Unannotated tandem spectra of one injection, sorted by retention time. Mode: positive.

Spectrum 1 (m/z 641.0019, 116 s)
[
pk 602.021 100
pk 603.026 30
pk 455.993 26
]

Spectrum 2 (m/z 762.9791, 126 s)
[
pk 140.068 100
pk 695.981 18
pk 721.950 14
pk 677.959 14
pk 622.037 9
pk 602.030 8
pk 740.963 7
pk 141.071 5
pk 404.961 5
]

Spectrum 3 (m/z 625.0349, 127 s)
[
pk 622.029 100
pk 623.031 18
pk 540.006 12
pk 477.990 4
pk 558.017 3
]

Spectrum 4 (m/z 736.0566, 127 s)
[
pk 644.010 100
pk 622.026 30
pk 645.012 17
pk 377.018 12
pk 115.038 9
pk 167.024 6
pk 131.004 5
]

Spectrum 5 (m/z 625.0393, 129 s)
[
pk 622.029 100
pk 623.032 17
pk 540.006 11
pk 477.990 4
pk 558.015 4
]

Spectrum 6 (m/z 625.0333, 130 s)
[
pk 622.029 100
pk 623.031 17
pk 540.006 11
pk 477.989 5
pk 558.018 4
]

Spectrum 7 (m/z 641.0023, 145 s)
[
pk 602.027 100
pk 517.997 17
]

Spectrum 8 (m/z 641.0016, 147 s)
[
pk 602.024 100
pk 582.012 20
pk 622.033 17
]

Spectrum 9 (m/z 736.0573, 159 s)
[
pk 644.011 100
pk 622.026 23
pk 645.007 14
pk 115.036 13
pk 623.033 11
pk 131.001 8
pk 134.996 5
]

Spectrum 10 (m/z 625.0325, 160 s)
[
pk 622.029 100
pk 623.032 17
pk 540.007 11
pk 477.989 4
pk 558.017 3
]

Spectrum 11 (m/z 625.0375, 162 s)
[
pk 622.029 100
pk 623.032 18
pk 540.006 11
pk 477.990 4
pk 558.017 4
]

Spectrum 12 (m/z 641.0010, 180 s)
[
pk 465.174 100
pk 602.021 50
pk 367.137 31
pk 466.172 23
pk 340.146 10
pk 518.009 7
pk 622.027 7
pk 467.175 6
]

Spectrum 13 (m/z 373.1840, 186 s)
[
pk 373.181 100
pk 203.052 17
pk 193.118 12
pk 229.925 9
pk 201.034 9
pk 100.969 8
pk 247.933 6
pk 58.961 6
pk 355.946 6
pk 227.962 5
]

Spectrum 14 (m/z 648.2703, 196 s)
[
pk 222.134 100
pk 354.179 48
pk 516.231 45
pk 648.271 28
pk 355.179 22
pk 517.232 19
pk 486.216 15
pk 264.147 13
pk 223.136 11
pk 645.013 7
]

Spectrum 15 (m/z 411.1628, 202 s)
[
pk 411.162 100
pk 409.182 13
pk 120.082 2
]

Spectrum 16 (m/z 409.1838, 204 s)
[
pk 409.182 100
pk 203.053 9
pk 229.122 4
pk 249.113 3
pk 120.080 3
pk 359.244 3
pk 84.082 3
pk 250.115 3
]

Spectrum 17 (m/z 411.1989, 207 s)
[
pk 411.198 100
pk 187.108 8
pk 203.051 7
pk 86.097 5
pk 70.068 4
pk 409.183 4
pk 409.159 3
]

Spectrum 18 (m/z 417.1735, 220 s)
[
pk 417.173 100
pk 153.127 16
pk 388.955 9
pk 135.120 7
pk 107.088 7
pk 374.985 7
pk 127.037 6
pk 392.985 5
]

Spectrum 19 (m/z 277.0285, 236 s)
[
pk 273.040 100
pk 274.043 80
pk 84.961 79
pk 110.974 75
pk 153.017 70
pk 212.947 60
pk 144.980 59
pk 126.968 56
pk 137.019 54
pk 175.013 44
]

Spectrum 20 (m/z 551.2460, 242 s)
[
pk 551.246 100
pk 389.194 14
pk 390.197 4
pk 303.054 2
pk 185.040 2
pk 391.199 1
]

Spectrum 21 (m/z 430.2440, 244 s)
[
pk 216.123 100
pk 159.064 29
pk 123.115 11
pk 217.128 10
pk 99.045 8
pk 86.095 8
pk 160.067 6
pk 115.038 5
pk 124.120 5
pk 173.132 4
]

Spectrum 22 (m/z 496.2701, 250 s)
[
pk 285.149 100
pk 267.137 38
pk 286.153 27
pk 239.145 21
pk 221.132 15
pk 268.138 7
pk 120.080 6
pk 195.118 6
pk 223.146 5
pk 287.158 5
]

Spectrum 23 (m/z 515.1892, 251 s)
[
pk 515.189 100
pk 471.201 22
pk 339.049 9
pk 120.080 6
pk 131.000 4
pk 191.117 3
pk 293.081 2
]

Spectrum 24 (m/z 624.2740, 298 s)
[
pk 622.029 100
pk 540.007 10
pk 477.990 4
pk 558.015 3
]

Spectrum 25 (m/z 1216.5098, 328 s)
[
pk 300.155 100
pk 203.103 25
pk 301.159 17
pk 120.080 13
pk 171.148 8
pk 1216.496 7
pk 145.048 5
pk 219.151 4
]

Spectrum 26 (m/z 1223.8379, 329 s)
[
pk 300.156 100
pk 203.104 21
pk 1223.842 16
pk 301.155 15
pk 171.149 14
pk 120.081 11
pk 302.163 8
pk 322.138 6
pk 1208.157 6
pk 226.950 6
]

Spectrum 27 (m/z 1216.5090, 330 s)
[
pk 300.156 100
pk 203.102 27
pk 301.160 18
pk 171.148 11
pk 120.082 9
pk 219.147 5
pk 1216.516 5
pk 204.107 3
pk 199.143 3
pk 195.113 3
]

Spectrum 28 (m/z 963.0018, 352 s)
[
pk 507.131 100
pk 445.129 20
pk 508.142 13
pk 489.119 9
pk 129.055 9
pk 733.322 8
pk 423.358 7
pk 147.064 6
pk 441.372 5
pk 500.248 4
]

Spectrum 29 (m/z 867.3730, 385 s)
[
pk 453.169 100
pk 454.171 35
pk 455.171 13
pk 184.074 13
pk 437.194 5
]

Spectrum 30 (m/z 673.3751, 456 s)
[
pk 673.377 100
pk 184.073 14
pk 533.381 4
pk 671.417 3
]

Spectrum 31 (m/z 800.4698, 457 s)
[
pk 184.073 100
pk 591.441 18
pk 159.117 8
pk 119.085 8
pk 185.075 7
pk 195.005 6
pk 107.085 5
]

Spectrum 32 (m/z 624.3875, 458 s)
[
pk 622.029 100
pk 540.007 12
pk 477.990 5
pk 558.017 4
]

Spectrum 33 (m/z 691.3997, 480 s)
[
pk 184.074 100
pk 691.402 95
pk 519.290 17
pk 185.076 11
pk 86.099 9
pk 551.433 7
pk 229.141 6
pk 226.949 6
pk 413.180 5
]

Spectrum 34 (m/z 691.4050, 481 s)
[
pk 691.404 100
pk 184.074 93
pk 413.174 17
pk 519.294 16
pk 185.075 7
pk 335.260 5
pk 688.443 4
pk 520.308 3
pk 239.161 3
pk 243.089 3
]

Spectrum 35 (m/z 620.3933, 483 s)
[
pk 540.006 100
pk 477.989 39
pk 558.018 31
pk 475.994 21
pk 455.987 20
pk 393.971 18
pk 479.373 14
pk 413.979 14
pk 415.974 13
pk 331.954 11
]

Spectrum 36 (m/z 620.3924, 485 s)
[
pk 540.006 100
pk 477.989 37
pk 558.016 34
pk 393.971 24
pk 475.994 21
pk 455.987 19
pk 415.973 13
pk 331.955 13
pk 413.976 13
pk 541.010 12
]

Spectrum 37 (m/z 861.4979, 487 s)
[
pk 184.073 100
pk 861.500 37
pk 815.455 35
pk 665.348 31
pk 775.425 30
pk 816.457 22
pk 705.378 18
pk 717.387 16
pk 797.439 15
pk 625.324 15
]

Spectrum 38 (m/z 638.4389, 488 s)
[
pk 497.418 100
pk 498.423 33
pk 167.141 18
pk 241.180 15
pk 239.240 13
pk 228.195 11
pk 259.189 7
pk 499.423 6
pk 95.088 5
pk 193.083 4
]

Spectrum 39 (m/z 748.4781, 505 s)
[
pk 184.073 100
pk 277.180 14
pk 589.449 12
pk 275.200 7
pk 605.478 6
pk 590.454 6
pk 607.456 6
pk 185.077 6
pk 606.487 6
pk 200.956 5
]

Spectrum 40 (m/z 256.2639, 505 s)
[
pk 256.265 100
pk 102.091 17
pk 88.076 10
pk 130.123 7
pk 158.153 5
]

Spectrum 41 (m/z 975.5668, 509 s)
[
pk 975.565 100
pk 681.355 5
pk 286.993 3
pk 135.001 3
pk 306.278 3
pk 575.500 3
]

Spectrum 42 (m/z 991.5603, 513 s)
[
pk 991.558 100
pk 945.518 42
pk 905.485 25
pk 946.522 24
pk 865.458 20
pk 973.554 19
pk 906.491 14
pk 974.559 14
pk 864.478 11
pk 866.464 11
]

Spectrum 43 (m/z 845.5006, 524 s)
[
pk 184.074 100
pk 845.503 56
pk 659.597 19
pk 759.424 18
pk 519.292 10
pk 185.077 9
pk 799.456 9
pk 760.424 8
pk 691.414 7
pk 785.499 7
]

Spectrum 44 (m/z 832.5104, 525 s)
[
pk 184.073 100
pk 829.506 57
pk 830.510 38
pk 776.595 17
pk 652.599 11
pk 832.514 11
pk 647.331 8
pk 523.337 7
pk 185.077 7
pk 146.983 6
]

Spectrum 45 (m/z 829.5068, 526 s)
[
pk 184.073 100
pk 829.507 53
pk 185.076 7
pk 551.284 5
pk 649.447 4
pk 647.335 3
pk 519.294 3
]

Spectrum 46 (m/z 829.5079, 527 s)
[
pk 184.073 100
pk 829.509 39
pk 185.079 8
pk 649.440 4
]

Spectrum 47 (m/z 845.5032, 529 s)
[
pk 184.073 100
pk 845.508 43
pk 717.425 17
pk 757.442 13
pk 659.598 10
pk 828.508 10
pk 758.488 9
pk 702.424 8
pk 591.308 7
pk 718.431 7
]

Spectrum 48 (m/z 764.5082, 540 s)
[
pk 184.073 100
pk 589.484 23
pk 623.487 12
pk 313.275 10
pk 277.218 9
pk 577.519 8
pk 762.538 7
pk 590.481 7
pk 223.132 7
pk 467.375 7
]

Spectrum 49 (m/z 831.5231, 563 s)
[
pk 184.074 100
pk 743.435 56
pk 776.599 53
pk 652.597 51
pk 525.354 39
pk 649.350 34
pk 831.529 31
pk 708.422 29
pk 146.982 29
pk 744.435 27
]

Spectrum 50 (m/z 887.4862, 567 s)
[
pk 283.019 100
pk 887.496 18
pk 760.406 18
pk 841.445 14
pk 184.074 13
pk 627.461 12
pk 284.017 11
pk 818.544 10
pk 609.448 10
pk 853.475 9
]

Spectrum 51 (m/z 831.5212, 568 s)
[
pk 184.073 100
pk 571.473 79
pk 831.523 77
pk 652.605 65
pk 785.482 64
pk 776.599 54
pk 703.403 48
pk 745.450 42
pk 705.415 41
pk 572.477 40
]

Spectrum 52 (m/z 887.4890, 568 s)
[
pk 283.018 100
pk 627.455 19
pk 887.494 18
pk 627.537 17
pk 841.450 13
pk 284.016 9
pk 609.451 9
pk 760.413 9
pk 184.070 8
pk 869.460 8
]

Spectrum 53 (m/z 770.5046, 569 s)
[
pk 184.073 100
pk 682.406 11
pk 541.385 9
pk 164.009 8
pk 185.077 7
pk 683.412 5
pk 639.366 4
pk 611.462 4
pk 641.399 3
]

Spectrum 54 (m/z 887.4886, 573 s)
[
pk 283.019 100
pk 887.493 16
pk 760.410 11
pk 627.461 10
pk 284.022 8
pk 609.447 7
pk 841.446 6
pk 581.419 6
pk 853.487 6
pk 628.467 6
]

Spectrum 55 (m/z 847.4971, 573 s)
[
pk 587.465 100
pk 588.473 39
pk 184.073 32
pk 275.201 28
pk 349.235 15
pk 589.470 12
pk 659.591 12
pk 313.277 11
pk 547.430 10
pk 467.371 10
]

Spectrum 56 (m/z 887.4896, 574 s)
[
pk 283.019 100
pk 887.490 13
pk 627.460 12
pk 609.449 10
pk 841.447 9
pk 284.025 8
pk 581.421 7
pk 801.417 6
pk 869.474 6
pk 842.441 5
]

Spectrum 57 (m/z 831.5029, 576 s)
[
pk 184.073 100
pk 571.472 69
pk 313.274 38
pk 572.476 31
pk 776.590 16
pk 241.195 14
pk 315.232 13
pk 652.602 13
pk 259.204 11
pk 777.598 9
]

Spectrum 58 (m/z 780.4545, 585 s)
[
pk 780.456 100
pk 184.073 57
pk 401.263 20
pk 502.228 11
pk 437.208 10
pk 323.196 8
pk 185.991 6
pk 186.077 6
pk 185.078 5
pk 167.982 5
]

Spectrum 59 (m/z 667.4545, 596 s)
[
pk 329.113 100
pk 357.109 78
pk 389.135 60
pk 621.413 51
pk 541.348 47
pk 581.381 37
pk 622.417 26
pk 667.460 24
pk 390.138 20
pk 333.204 20
]

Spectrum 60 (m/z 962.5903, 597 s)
[
pk 962.589 100
pk 681.346 8
pk 683.360 7
pk 684.365 3
pk 736.530 3
pk 682.349 2
pk 799.533 1
pk 737.536 1
pk 960.594 1
]

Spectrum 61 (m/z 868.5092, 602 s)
[
pk 800.519 100
pk 801.523 63
pk 617.453 41
pk 146.981 40
pk 741.443 33
pk 742.447 29
pk 736.535 25
pk 802.534 24
pk 737.532 14
pk 184.072 13
]

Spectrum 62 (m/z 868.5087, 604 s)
[
pk 800.522 100
pk 801.524 66
pk 617.456 51
pk 146.981 39
pk 741.449 34
pk 618.455 21
pk 742.454 17
pk 802.516 15
pk 611.462 13
pk 685.614 13
]

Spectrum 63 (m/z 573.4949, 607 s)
[
pk 573.496 100
pk 123.042 6
pk 571.465 5
pk 181.085 3
pk 255.123 3
pk 571.332 3
pk 221.124 2
pk 237.105 2
pk 193.083 2
pk 570.304 2
]

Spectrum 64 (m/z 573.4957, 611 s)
[
pk 573.497 100
pk 123.042 4
pk 571.465 4
pk 195.102 2
pk 255.123 2
pk 329.161 2
pk 215.126 2
]

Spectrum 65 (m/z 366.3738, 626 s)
[
pk 184.888 100
pk 193.084 72
pk 109.101 68
pk 123.042 65
pk 284.292 52
pk 97.067 49
pk 83.088 48
pk 364.174 48
]

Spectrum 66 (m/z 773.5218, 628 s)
[
pk 184.074 100
pk 773.519 24
pk 495.295 4
pk 519.300 4
]

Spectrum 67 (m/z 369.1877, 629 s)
[
pk 184.887 100
pk 123.043 94
pk 237.110 86
pk 181.085 82
pk 179.071 53
]

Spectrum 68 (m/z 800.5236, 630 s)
[
pk 184.073 100
pk 800.529 75
pk 797.513 44
pk 617.453 39
pk 146.981 37
pk 195.002 35
pk 741.450 28
pk 798.525 23
pk 519.292 23
pk 661.608 15
]

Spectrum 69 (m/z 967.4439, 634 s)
[
pk 799.532 100
pk 800.534 64
pk 801.534 16
pk 520.289 5
pk 197.080 4
pk 802.542 4
pk 519.294 4
pk 521.315 3
pk 325.160 3
pk 797.511 3
]

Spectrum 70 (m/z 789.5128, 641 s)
[
pk 789.514 100
pk 184.074 29
pk 533.271 13
pk 511.288 12
pk 787.531 7
pk 534.277 6
pk 613.483 4
pk 603.532 3
pk 512.292 3
pk 483.291 2
]

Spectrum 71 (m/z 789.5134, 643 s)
[
pk 789.511 100
pk 184.073 98
pk 533.271 20
pk 603.527 15
pk 511.287 11
pk 787.533 9
pk 534.284 7
pk 613.482 7
pk 604.543 5
pk 86.097 4
]

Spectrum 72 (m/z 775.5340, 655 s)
[
pk 184.073 100
pk 775.535 56
pk 339.290 13
pk 335.256 10
pk 355.071 7
pk 519.288 7
pk 599.497 5
pk 573.501 4
pk 356.079 4
pk 185.072 4
]

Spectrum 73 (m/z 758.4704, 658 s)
[
pk 758.470 100
pk 164.008 45
pk 621.485 41
pk 599.502 26
pk 719.460 23
pk 120.966 20
pk 184.073 15
pk 622.491 14
pk 167.981 11
pk 502.231 10
]

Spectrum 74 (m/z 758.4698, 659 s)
[
pk 758.469 100
pk 164.008 41
pk 621.485 32
pk 599.501 21
pk 184.072 17
pk 622.491 14
pk 719.463 14
pk 120.966 11
pk 502.230 9
pk 167.982 9
]

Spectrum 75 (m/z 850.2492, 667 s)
[
pk 355.071 100
pk 371.100 56
pk 356.072 44
pk 359.029 34
pk 299.063 34
pk 429.089 33
pk 285.010 26
pk 784.488 25
pk 357.069 23
pk 341.019 16
]

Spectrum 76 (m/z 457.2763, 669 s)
[
pk 457.277 100
pk 123.042 11
pk 181.081 6
pk 193.083 6
pk 455.214 5
pk 197.079 5
pk 455.281 5
pk 255.118 4
pk 270.319 4
pk 179.108 4
]

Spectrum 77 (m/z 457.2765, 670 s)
[
pk 457.277 100
pk 123.042 15
pk 181.085 8
pk 237.109 8
pk 209.082 8
pk 197.080 7
pk 183.064 6
pk 195.102 6
pk 455.254 5
pk 221.114 5
]

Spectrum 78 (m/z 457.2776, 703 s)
[
pk 457.279 100
pk 123.041 10
pk 197.078 10
pk 165.050 9
pk 255.121 8
pk 209.081 8
pk 269.137 6
pk 181.083 6
pk 237.104 6
pk 295.149 5
]

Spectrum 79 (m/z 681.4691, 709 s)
[
pk 613.480 100
pk 614.487 46
pk 615.488 10
pk 679.455 10
pk 123.042 8
pk 679.337 6
pk 678.461 6
pk 293.133 6
pk 251.128 5
pk 379.175 5
]

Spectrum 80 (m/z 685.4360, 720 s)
[
pk 685.436 100
]

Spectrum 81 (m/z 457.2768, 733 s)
[
pk 457.277 100
pk 123.040 9
pk 223.095 8
pk 237.112 6
pk 255.123 6
pk 137.058 5
pk 455.232 5
pk 197.078 4
pk 132.987 4
pk 455.317 4
]

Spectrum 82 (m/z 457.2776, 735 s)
[
pk 457.278 100
pk 181.086 9
pk 137.056 6
pk 235.127 5
pk 197.079 5
pk 121.063 4
pk 255.118 4
pk 209.077 4
pk 455.225 4
pk 309.128 3
]

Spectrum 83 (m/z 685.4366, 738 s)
[
pk 615.496 100
pk 685.438 85
pk 616.501 47
pk 617.506 13
pk 123.040 8
pk 329.155 7
pk 683.438 5
pk 181.082 5
pk 223.091 5
pk 237.110 4
]

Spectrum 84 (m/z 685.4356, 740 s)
[
pk 685.435 100
pk 615.495 90
pk 616.499 25
pk 683.438 11
pk 181.083 10
pk 193.083 5
pk 267.120 5
pk 235.131 5
pk 90.978 4
pk 683.629 4
]

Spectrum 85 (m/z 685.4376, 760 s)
[
pk 685.435 100
pk 683.432 17
pk 311.146 11
pk 209.078 11
pk 683.630 9
pk 181.083 7
pk 123.044 7
pk 342.168 7
pk 683.335 6
pk 211.094 6
]

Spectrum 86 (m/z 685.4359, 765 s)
[
pk 685.434 100
pk 123.041 13
pk 683.415 9
pk 683.631 7
pk 226.949 7
pk 223.091 6
pk 351.179 6
pk 309.133 5
pk 267.122 5
pk 325.160 5
]

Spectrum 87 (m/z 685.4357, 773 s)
[
pk 685.435 100
pk 683.435 15
pk 226.951 13
pk 209.081 11
pk 181.082 10
pk 179.066 8
pk 617.512 7
pk 329.151 7
pk 683.599 6
pk 123.042 6
]

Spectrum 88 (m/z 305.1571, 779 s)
[
pk 305.156 100
pk 303.148 17
pk 167.991 11
pk 91.054 9
]

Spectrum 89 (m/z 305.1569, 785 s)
[
pk 305.158 100
pk 303.138 13
pk 91.053 3
pk 167.997 3
pk 249.108 2
pk 95.083 2
]

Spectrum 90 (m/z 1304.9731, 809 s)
[
pk 701.960 100
pk 703.962 54
pk 702.966 22
pk 1304.966 20
pk 683.952 20
pk 711.957 19
pk 685.948 10
pk 704.970 8
pk 713.954 7
pk 622.026 6
]

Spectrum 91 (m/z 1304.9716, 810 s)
[
pk 701.963 100
pk 703.956 50
pk 683.948 27
pk 711.957 23
pk 1304.964 21
pk 702.966 17
pk 685.949 11
pk 713.958 9
pk 704.960 9
pk 622.024 8
]

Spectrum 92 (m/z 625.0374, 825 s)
[
pk 622.029 100
pk 623.032 17
pk 540.006 11
pk 477.990 4
pk 558.016 3
]

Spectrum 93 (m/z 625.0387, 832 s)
[
pk 622.028 100
pk 623.031 18
pk 540.006 11
pk 477.989 4
pk 558.016 3
]

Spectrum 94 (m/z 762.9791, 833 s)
[
pk 140.068 100
pk 677.963 46
pk 721.953 36
pk 695.974 34
pk 739.961 27
pk 602.025 26
pk 622.024 10
pk 722.963 10
pk 540.012 9
pk 678.966 8
]

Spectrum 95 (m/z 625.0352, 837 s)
[
pk 622.029 100
pk 623.032 18
pk 540.006 11
pk 477.990 4
pk 558.017 3
]

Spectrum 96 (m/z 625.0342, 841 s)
[
pk 622.028 100
pk 623.031 18
pk 540.005 11
pk 477.989 4
pk 558.016 3
]

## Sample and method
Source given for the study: food metagenome
Acquired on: maXis
Method: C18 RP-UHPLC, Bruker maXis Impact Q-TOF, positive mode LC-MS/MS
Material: food and beverage
Extract: ethanol
Data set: Global Foodomics dataset 3500
Accession: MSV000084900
